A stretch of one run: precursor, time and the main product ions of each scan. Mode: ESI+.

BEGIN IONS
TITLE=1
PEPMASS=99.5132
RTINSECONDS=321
87.0067 63
87.0384 25
87.0996 24
88.0053 98
88.0189 42
88.0457 29
89.0011 33
97.0100 100
98.0117 32
END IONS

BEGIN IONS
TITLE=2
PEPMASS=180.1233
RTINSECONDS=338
122.0185 20
137.9161 22
140.9612 15
143.0813 14
143.9749 21
144.9684 19
160.1145 10
169.1241 14
173.9491 12
178.1218 100
END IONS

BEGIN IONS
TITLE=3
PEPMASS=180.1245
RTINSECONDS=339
109.1008 70
123.1163 51
126.0267 53
141.0268 62
155.9762 53
156.9789 64
157.9746 55
160.1182 100
169.1103 59
178.1007 51
END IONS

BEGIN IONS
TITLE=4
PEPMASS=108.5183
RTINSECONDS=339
87.0045 100
96.0095 68
97.0113 42
98.0145 22
107.0173 32
END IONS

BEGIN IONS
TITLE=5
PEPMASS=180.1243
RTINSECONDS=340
127.9780 52
135.9612 52
137.9238 62
155.9735 57
157.9821 62
158.9026 95
158.9712 55
159.8586 81
161.1313 60
178.1269 100
END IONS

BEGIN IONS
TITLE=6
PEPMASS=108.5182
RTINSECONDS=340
87.0056 100
88.9985 42
97.9980 80
107.0181 51
END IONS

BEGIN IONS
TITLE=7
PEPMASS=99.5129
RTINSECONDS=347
87.0063 25
88.0026 32
96.0110 18
97.0141 100
98.0081 20
END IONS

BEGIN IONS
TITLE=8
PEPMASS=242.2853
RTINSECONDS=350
111.0802 7
154.9050 6
193.9583 7
208.8918 7
215.8893 5
220.9058 4
228.8941 5
228.9407 7
242.2873 100
END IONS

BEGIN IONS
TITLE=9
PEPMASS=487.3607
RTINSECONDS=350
115.0383 3
165.0591 5
322.8367 3
358.1470 4
384.6910 4
435.3609 4
439.4635 3
443.8144 4
481.7183 4
487.3632 100
END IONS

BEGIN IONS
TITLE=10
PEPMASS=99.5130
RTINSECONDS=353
87.0050 29
88.0045 100
96.0111 31
96.9996 76
97.0099 74
98.0066 49
END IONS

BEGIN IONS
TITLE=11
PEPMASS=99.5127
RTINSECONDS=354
81.0703 14
87.0059 42
97.0116 100
END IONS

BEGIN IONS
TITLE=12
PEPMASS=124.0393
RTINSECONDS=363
81.0178 19
113.9653 22
115.9615 21
116.9755 17
124.0412 100
END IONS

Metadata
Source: Mus musculus
Mass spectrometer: maXis
Material: serum
Treatment: poly I:C, Streptococcus
Dataset: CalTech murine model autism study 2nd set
